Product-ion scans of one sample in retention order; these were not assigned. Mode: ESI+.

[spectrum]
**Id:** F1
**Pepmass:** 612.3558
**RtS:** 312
m/z (Th)	RelativeIntensity
171.1484	0.41
199.1072	0.25
199.1439	1.00
227.1028	0.52
245.1144	0.45
342.1807	0.24
344.1809	0.79
455.2646	0.24
583.3246	0.53
584.3254	0.22

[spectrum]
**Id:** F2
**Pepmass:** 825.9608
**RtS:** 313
m/z (Th)	RelativeIntensity
227.1020	0.20
230.1134	0.26
244.1295	0.21
344.1811	1.00
345.1844	0.21
583.3258	0.32
626.3509	0.20
707.4120	0.28
725.4189	0.56
726.4216	0.21

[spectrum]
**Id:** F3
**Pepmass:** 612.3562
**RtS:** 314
m/z (Th)	RelativeIntensity
116.0714	0.23
171.1486	0.29
199.1073	0.30
199.1413	0.56
215.1390	0.23
227.1009	0.41
229.1527	1.00
230.1132	0.32
245.1143	0.36
344.1805	0.53

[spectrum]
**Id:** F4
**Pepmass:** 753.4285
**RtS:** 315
m/z (Th)	RelativeIntensity
169.1328	0.27
229.1541	1.00
230.1579	0.15
338.1341	0.24
409.2066	0.31
437.2018	0.64
438.2056	0.15
550.2855	0.25
607.3086	0.12
624.8768	0.13

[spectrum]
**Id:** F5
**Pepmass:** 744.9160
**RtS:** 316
m/z (Th)	RelativeIntensity
169.1332	0.36
197.1268	0.11
229.1540	1.00
230.1578	0.12
338.1335	0.29
409.2070	0.32
437.2012	0.55
438.2038	0.12
550.2870	0.16
686.3952	0.08

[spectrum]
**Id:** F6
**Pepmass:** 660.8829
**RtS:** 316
m/z (Th)	RelativeIntensity
197.1281	0.20
199.1065	0.20
227.1020	0.38
229.1177	0.12
296.1950	0.29
344.1806	1.00
345.1830	0.16
395.2632	0.15
455.2661	0.12
583.3228	0.26

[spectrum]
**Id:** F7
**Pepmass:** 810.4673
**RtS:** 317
m/z (Th)	RelativeIntensity
200.1387	0.04
228.1324	0.03
263.1382	0.17
264.1435	0.03
360.1911	1.00
361.1942	0.24
362.1968	0.03
459.2594	0.03
638.3500	0.04

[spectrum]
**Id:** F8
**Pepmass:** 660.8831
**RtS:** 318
m/z (Th)	RelativeIntensity
197.1275	0.23
199.1071	0.24
227.1008	0.51
229.1546	0.22
245.1138	1.00
296.1955	0.31
342.1801	0.29
344.1822	0.80
455.2647	0.34
583.3248	0.41

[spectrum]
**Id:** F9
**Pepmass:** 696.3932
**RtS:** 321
m/z (Th)	RelativeIntensity
200.1388	0.35
228.1335	0.13
229.1535	0.10
244.1283	0.22
245.1129	1.00
246.1157	0.12
342.1808	0.14
455.2640	0.13
583.3235	0.32
584.3263	0.11

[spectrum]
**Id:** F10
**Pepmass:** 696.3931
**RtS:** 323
m/z (Th)	RelativeIntensity
133.0850	0.20
177.1106	0.16
200.1387	0.35
229.1531	0.22
244.1286	0.70
245.1135	1.00
342.1786	0.15
357.2119	0.18
440.2485	0.20
583.3224	0.29

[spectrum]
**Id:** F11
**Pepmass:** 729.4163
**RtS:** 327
m/z (Th)	RelativeIntensity
199.1072	0.24
200.1387	0.74
227.1016	0.47
228.1329	0.31
342.1797	0.20
344.1811	1.00
345.1842	0.23
455.2636	0.22
583.3231	0.64
584.3250	0.26

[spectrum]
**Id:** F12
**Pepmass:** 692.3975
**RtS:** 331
m/z (Th)	RelativeIntensity
147.0765	0.13
215.1385	0.48
227.1032	0.16
229.1554	0.22
244.1285	1.00
245.1221	0.20
267.1333	0.24
272.1625	0.19
340.1520	0.21
393.2482	0.18

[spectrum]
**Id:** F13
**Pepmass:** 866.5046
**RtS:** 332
m/z (Th)	RelativeIntensity
215.1387	0.11
229.1546	0.08
230.1143	0.08
244.1265	0.08
245.1126	0.08
473.2757	1.00
474.2801	0.30
544.2736	0.11
656.3593	0.26
657.3680	0.09

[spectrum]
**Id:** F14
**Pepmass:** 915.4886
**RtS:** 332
m/z (Th)	RelativeIntensity
229.1541	0.44
245.1158	0.37
261.1607	0.22
274.0921	0.16
289.1530	0.41
344.1818	0.17
383.2282	1.00
384.2323	0.19
583.3199	0.15
627.3498	0.23

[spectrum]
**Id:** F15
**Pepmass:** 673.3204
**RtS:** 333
m/z (Th)	RelativeIntensity
147.0770	0.13
215.1371	0.03
227.1009	0.06
229.1533	0.07
239.1363	0.02
244.1282	1.00
245.1322	0.10
246.1307	0.02
267.1320	0.23
268.1375	0.05

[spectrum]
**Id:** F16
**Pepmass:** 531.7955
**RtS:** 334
m/z (Th)	RelativeIntensity
183.1121	0.16
215.1386	1.00
216.1417	0.14
229.1532	0.31
272.1618	0.08
275.1723	0.08
308.1970	0.10
391.2299	0.09
409.2412	0.09
426.2705	0.08

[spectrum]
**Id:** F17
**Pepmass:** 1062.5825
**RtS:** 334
m/z (Th)	RelativeIntensity
215.1389	0.18
409.2429	0.24
537.3017	0.28
620.3386	0.16
638.3502	1.00
639.3519	0.32
848.4517	0.28
849.4524	0.15
852.4839	0.88
853.4854	0.37

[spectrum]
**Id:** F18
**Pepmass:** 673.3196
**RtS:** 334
m/z (Th)	RelativeIntensity
130.0501	0.03
147.0760	0.18
227.1035	0.07
229.1545	0.05
244.1282	1.00
245.1318	0.13
267.1335	0.25
268.1350	0.04

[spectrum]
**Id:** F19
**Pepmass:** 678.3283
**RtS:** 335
m/z (Th)	RelativeIntensity
199.0713	0.23
212.1036	0.19
229.1538	1.00
230.1575	0.14
244.1309	0.16
245.1319	0.11
270.1089	0.09
440.2497	0.18
534.2192	0.21
647.3046	0.09

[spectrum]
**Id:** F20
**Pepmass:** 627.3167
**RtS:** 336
m/z (Th)	RelativeIntensity
104.0510	0.08
181.0974	0.16
209.0917	0.17
217.1360	0.62
229.1532	0.11
245.1285	0.11
264.1348	0.08
340.1331	1.00
341.1370	0.17
425.2223	0.23

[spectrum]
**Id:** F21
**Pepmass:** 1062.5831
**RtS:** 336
m/z (Th)	RelativeIntensity
215.1391	0.24
244.1300	0.17
308.1947	0.21
409.2453	0.26
537.3058	0.34
638.3505	1.00
639.3522	0.28
848.4514	0.27
852.4816	0.85
853.4888	0.38

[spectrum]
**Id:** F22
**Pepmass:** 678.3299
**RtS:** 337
m/z (Th)	RelativeIntensity
212.1022	0.30
229.1547	1.00
231.1634	0.18
244.1283	0.87
245.1327	0.94
246.1316	0.25
267.1376	0.41
316.1260	0.49
341.1807	0.20
534.2129	0.20

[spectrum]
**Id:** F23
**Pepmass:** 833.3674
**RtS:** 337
m/z (Th)	RelativeIntensity
136.0754	0.10
185.0930	0.10
260.1238	1.00
261.1260	0.13
340.1500	0.35
383.1919	0.19
411.1871	0.48
412.1906	0.09
423.1855	0.06
574.2505	0.09

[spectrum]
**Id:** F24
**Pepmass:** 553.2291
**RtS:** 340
m/z (Th)	RelativeIntensity
120.0805	0.20
166.0872	0.34
181.0960	0.13
183.1480	0.20
209.0915	0.12
229.1533	1.00
230.1577	0.26
231.1127	0.25
277.1177	0.20
342.2372	0.10

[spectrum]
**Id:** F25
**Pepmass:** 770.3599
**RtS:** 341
m/z (Th)	RelativeIntensity
183.1485	0.08
213.0878	0.09
217.1215	0.07
229.1534	0.08
230.1131	1.00
231.1161	0.08
329.0965	0.30
414.1847	0.07
442.1818	0.24
443.1848	0.07

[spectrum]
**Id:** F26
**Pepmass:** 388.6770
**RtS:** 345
m/z (Th)	RelativeIntensity
136.0748	0.74
159.0763	0.09
185.0907	0.10
197.1279	0.98
198.1309	0.10
203.1024	1.00
204.1044	0.08
225.1231	0.52
340.1487	0.58
341.1536	0.08

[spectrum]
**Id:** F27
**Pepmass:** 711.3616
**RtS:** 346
m/z (Th)	RelativeIntensity
226.1180	0.13
229.1541	0.16
296.1602	0.10
323.1711	0.18
331.1620	0.27
428.2129	1.00
429.2172	0.21
599.3185	0.10
673.3426	0.21
698.3878	0.16

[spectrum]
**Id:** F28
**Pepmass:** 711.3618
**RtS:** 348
m/z (Th)	RelativeIntensity
229.1543	0.18
323.1710	0.20
331.1612	0.23
391.2345	0.10
428.2129	1.00
429.2191	0.21
599.3195	0.13
673.3370	0.20
698.3879	0.17
709.3136	0.11

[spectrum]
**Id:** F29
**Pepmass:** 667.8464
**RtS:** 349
m/z (Th)	RelativeIntensity
229.1533	0.12
244.1279	0.43
245.1292	0.09
278.1486	0.06
341.1803	0.81
342.1840	0.16
391.2324	0.07
599.3177	0.07
622.0303	1.00
623.0294	0.13

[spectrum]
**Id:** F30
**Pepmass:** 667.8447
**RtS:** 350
m/z (Th)	RelativeIntensity
229.1549	0.11
244.1283	0.34
245.1291	0.07
278.1511	0.05
296.1586	0.05
341.1808	0.58
342.1864	0.12
599.3196	0.06
622.0281	1.00
623.0326	0.13

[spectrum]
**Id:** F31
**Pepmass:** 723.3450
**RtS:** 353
m/z (Th)	RelativeIntensity
212.1018	0.25
229.1539	1.00
230.1566	0.12
289.1040	0.15
360.1386	0.12
428.2129	0.15
439.2898	0.28
440.2516	0.36
440.2884	0.10
534.2147	0.16

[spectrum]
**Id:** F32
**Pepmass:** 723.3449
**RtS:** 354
m/z (Th)	RelativeIntensity
212.1020	0.22
229.1542	1.00
280.2004	0.12
289.1023	0.19
360.1376	0.15
379.1969	0.16
439.2892	0.44
440.2500	0.39
440.2899	0.17
534.2180	0.20

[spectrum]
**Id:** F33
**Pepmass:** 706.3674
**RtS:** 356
m/z (Th)	RelativeIntensity
213.0863	0.10
230.1128	1.00
231.1165	0.11
312.1529	0.11
337.2227	0.21
365.2177	0.24
383.2289	0.26
411.2218	0.39
594.3254	0.16
609.3401	0.13

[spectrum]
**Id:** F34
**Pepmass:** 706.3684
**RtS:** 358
m/z (Th)	RelativeIntensity
211.1422	0.17
215.1367	0.18
229.1536	0.64
230.1117	1.00
244.1286	0.20
245.1196	0.17
337.2212	0.35
365.2142	0.24
383.2309	0.36
411.2216	0.24

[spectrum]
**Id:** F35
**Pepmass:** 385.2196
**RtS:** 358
m/z (Th)	RelativeIntensity
97.0670	0.07
114.0351	0.07
133.0601	0.07
133.0997	0.08
153.0634	0.09
229.1534	0.07
251.1467	0.08
282.2366	0.12
335.1239	0.07
385.2196	1.00

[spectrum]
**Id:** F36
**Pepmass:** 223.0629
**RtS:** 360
m/z (Th)	RelativeIntensity
148.0205	0.28
166.9853	0.42
167.9987	0.25
169.0332	0.58
191.0011	1.00
196.9747	0.29
207.0324	0.77
208.0344	0.52
209.0109	0.77
210.0131	0.36

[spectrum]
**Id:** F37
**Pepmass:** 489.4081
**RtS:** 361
m/z (Th)	RelativeIntensity
120.0832	0.03
215.1394	0.03
229.1561	0.03
245.1621	0.04
392.2157	0.04
426.3372	0.05
444.3490	1.00
445.3535	0.34
446.3530	0.09
489.4070	0.44

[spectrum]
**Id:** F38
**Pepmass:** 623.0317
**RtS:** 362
m/z (Th)	RelativeIntensity
393.9715	0.22
413.9790	0.18
415.9740	0.15
455.9855	0.18
475.9962	0.22
477.9891	0.37
540.0051	0.94
541.0127	0.14
558.0183	0.39
623.0326	1.00

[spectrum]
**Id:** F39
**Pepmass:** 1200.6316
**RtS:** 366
m/z (Th)	RelativeIntensity
229.1545	0.14
383.2282	1.00
384.2312	0.21
399.2022	0.08
411.2213	0.20
574.2866	0.26
575.2864	0.06
627.3504	0.66
628.3540	0.22
790.4132	0.09

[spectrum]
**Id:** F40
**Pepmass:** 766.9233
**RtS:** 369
m/z (Th)	RelativeIntensity
169.1335	0.27
227.1030	0.30
274.2732	0.30
344.1811	0.94
381.2112	0.29
409.2081	0.84
508.2747	1.00
509.2816	0.33
583.3215	0.54
607.3432	0.47

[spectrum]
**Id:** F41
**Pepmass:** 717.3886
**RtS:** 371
m/z (Th)	RelativeIntensity
229.1531	0.12
245.1127	1.00
246.1156	0.14
310.1404	0.15
381.2114	0.18
409.2078	0.47
508.2750	0.41
583.3236	0.43
584.3274	0.14
607.3464	0.13

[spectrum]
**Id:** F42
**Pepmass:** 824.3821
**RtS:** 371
m/z (Th)	RelativeIntensity
212.1017	0.15
229.1541	1.00
230.1557	0.12
376.1494	0.11
440.2501	0.48
441.2534	0.12
473.1682	0.17
491.1770	0.50
534.2206	0.22
562.2131	0.32

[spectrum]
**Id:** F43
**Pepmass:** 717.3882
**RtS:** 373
m/z (Th)	RelativeIntensity
169.1333	0.12
229.1534	0.21
245.1127	1.00
381.2117	0.19
409.2074	0.38
480.2808	0.13
508.2735	0.43
583.3213	0.42
584.3248	0.14
607.3446	0.14

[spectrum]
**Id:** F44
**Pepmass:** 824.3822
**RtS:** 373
m/z (Th)	RelativeIntensity
212.1016	0.22
229.1540	1.00
245.1145	0.23
274.0919	0.23
290.2690	0.21
440.2492	0.72
473.1602	0.25
491.1755	0.59
534.2194	0.28
562.2113	0.31

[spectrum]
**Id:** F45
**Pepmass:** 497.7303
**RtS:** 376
m/z (Th)	RelativeIntensity
116.0717	1.00
136.0749	0.67
185.0569	0.19
233.1268	0.47
244.0872	0.36
248.0842	0.38
334.1335	0.27
359.1197	0.58
391.1591	0.20
495.2597	0.19

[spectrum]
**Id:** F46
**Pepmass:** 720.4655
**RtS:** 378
m/z (Th)	RelativeIntensity
140.1442	0.08
229.1543	0.18
244.1282	1.00
253.2271	0.25
281.2220	0.47
282.2228	0.12
288.2523	0.15
378.2747	0.16
440.2496	0.11
477.3401	0.13

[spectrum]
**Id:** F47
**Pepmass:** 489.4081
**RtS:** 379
m/z (Th)	RelativeIntensity
369.2840	0.02
426.3396	0.06
444.3498	1.00
445.3521	0.29
446.3468	0.06
489.4077	0.34

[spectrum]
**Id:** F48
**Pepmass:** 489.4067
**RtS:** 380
m/z (Th)	RelativeIntensity
135.0805	0.02
209.1160	0.03
426.3375	0.05
444.3497	1.00
445.3517	0.33
446.3521	0.07
489.4078	0.34

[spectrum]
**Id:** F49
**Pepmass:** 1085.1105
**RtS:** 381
m/z (Th)	RelativeIntensity
227.1032	0.10
344.1812	1.00
345.1836	0.18
583.3234	0.24
584.3299	0.10
638.3454	0.12
848.4528	0.10
926.4986	0.28
927.5018	0.15
1032.6031	0.13

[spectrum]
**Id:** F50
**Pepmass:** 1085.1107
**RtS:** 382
m/z (Th)	RelativeIntensity
245.1131	0.09
344.1796	1.00
345.1817	0.25
472.2367	0.13
583.3250	0.31
584.3257	0.13
848.4421	0.11
926.4969	0.28
927.5007	0.15
1033.6129	0.11

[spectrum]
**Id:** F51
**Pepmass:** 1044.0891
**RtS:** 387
m/z (Th)	RelativeIntensity
245.1120	1.00
373.1695	0.08
455.2622	0.06
583.3206	0.27
584.3278	0.10
638.3523	0.09
827.4305	0.28
828.4301	0.12
848.4556	0.09
1032.6017	0.09

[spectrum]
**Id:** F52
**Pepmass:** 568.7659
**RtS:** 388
m/z (Th)	RelativeIntensity
141.0998	0.20
169.0971	0.19
186.1241	1.00
201.1236	0.25
214.1193	0.18
284.1241	0.50
297.1476	0.14
312.1550	0.19
369.2115	0.24
397.2079	0.38

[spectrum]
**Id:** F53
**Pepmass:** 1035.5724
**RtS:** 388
m/z (Th)	RelativeIntensity
245.1134	1.00
246.1130	0.14
373.1736	0.18
583.3226	0.28
584.3295	0.10
638.3531	0.13
827.4342	0.25
828.4322	0.17
848.4531	0.12
1032.6089	0.12

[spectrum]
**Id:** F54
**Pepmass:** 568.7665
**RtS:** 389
m/z (Th)	RelativeIntensity
169.0984	0.15
186.1227	1.00
201.1229	0.37
214.1180	0.18
284.1234	0.55
312.1539	0.25
330.1664	0.13
369.2144	0.16
397.2090	0.31
496.2782	0.14

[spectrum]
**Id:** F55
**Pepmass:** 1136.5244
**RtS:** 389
m/z (Th)	RelativeIntensity
284.1240	0.19
397.2100	0.34
496.2741	0.30
610.3172	0.26
825.4339	0.53
826.4372	0.26
923.4126	0.93
924.4193	0.42
1038.5482	0.23
1136.5238	1.00

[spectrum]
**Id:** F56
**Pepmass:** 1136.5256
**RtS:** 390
m/z (Th)	RelativeIntensity
284.1226	0.21
397.2058	0.43
496.2806	0.33
610.3205	0.31
709.3862	0.27
825.4383	0.63
826.4370	0.26
923.4125	1.00
924.4139	0.41
1136.5243	0.98

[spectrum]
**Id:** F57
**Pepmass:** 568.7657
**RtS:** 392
m/z (Th)	RelativeIntensity
141.1017	0.14
169.0970	0.16
186.1228	1.00
201.1228	0.39
214.1180	0.22
284.1228	0.74
312.1542	0.32
369.2130	0.19
397.2066	0.37
496.2752	0.15

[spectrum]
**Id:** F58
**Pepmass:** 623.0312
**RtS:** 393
m/z (Th)	RelativeIntensity
183.1490	0.22
273.1329	0.39
301.1283	0.26
393.9697	0.21
415.9739	0.15
475.9915	0.19
477.9879	0.39
540.0051	1.00
558.0184	0.25
623.0318	0.98

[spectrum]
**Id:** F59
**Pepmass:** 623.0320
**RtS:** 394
m/z (Th)	RelativeIntensity
183.1494	0.20
273.1326	0.49
301.1281	0.26
393.9687	0.24
455.9878	0.21
475.9924	0.23
477.9872	0.39
540.0051	1.00
558.0159	0.30
623.0319	0.98

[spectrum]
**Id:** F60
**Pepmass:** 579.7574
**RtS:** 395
m/z (Th)	RelativeIntensity
169.0989	0.14
186.1231	1.00
187.1258	0.14
201.1238	0.32
214.1177	0.26
284.1249	0.46
312.1552	0.19
369.2123	0.15
397.2057	0.27
496.2759	0.14

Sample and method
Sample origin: Staphylococcus aureus
Instrument: maXis
Sample: setting: anaerobic culture; treatment: monoculture; method: C18 reversed phase, ESI positive, maXis Q-TOF; strain: JE2; material: culture supernatant XAD16 extract; medium: BHI liquid medium
Data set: C.acnes and S.aureus BHI coculture Pos XAD
